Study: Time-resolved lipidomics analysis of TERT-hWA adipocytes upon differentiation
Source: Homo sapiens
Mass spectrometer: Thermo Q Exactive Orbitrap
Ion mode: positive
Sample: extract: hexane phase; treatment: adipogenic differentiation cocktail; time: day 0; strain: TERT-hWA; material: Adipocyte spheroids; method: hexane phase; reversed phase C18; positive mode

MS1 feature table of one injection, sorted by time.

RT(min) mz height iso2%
10.22 429.2615 6.2e4 -
10.22 274.1651 5.9e4 -
10.22 349.0606 5.2e4 -
10.22 278.2694 3.9e4 -
10.22 281.1653 3.9e4 -
10.22 326.2690 3.7e4 -
10.22 326.2542 3.2e4 -
10.22 322.2955 3.2e4 -
10.22 283.9733 2.9e4 -
10.22 699.7972 2.8e4 -
10.26 569.4005 5.2e4 -
10.26 409.2725 4.4e4 -
10.26 336.2022 4.0e4 -
10.31 251.2007 4.6e4 -
10.31 352.1032 4.5e4 -
10.31 411.1728 4.3e4 -
10.31 259.1524 3.6e4 -
10.35 531.4869 2.2e5 -
10.35 554.5632 1.9e5 -
10.35 836.5836 1.6e5 -
10.35 384.2082 7.9e4 -
10.35 309.2041 5.8e4 -
10.35 253.1423 4.3e4 -
10.35 251.1272 4.2e4 -
10.35 381.3414 3.2e4 -
10.40 672.5006 1.6e5 -
10.40 325.1628 5.6e4 -
10.40 269.0747 5.3e4 -
10.40 814.5113 4.8e4 -
10.40 820.7792 4.3e4 -
10.40 376.2336 4.2e4 -
10.40 385.1844 4.0e4 -
10.40 369.1892 3.9e4 -
10.40 338.3422 3.2e4 -
10.44 299.1471 6.2e4 -
10.44 285.1313 6.2e4 -
10.44 341.1577 5.5e4 -
10.44 283.1525 4.7e4 -
10.44 297.1314 4.7e4 -
10.44 479.3945 4.4e4 -
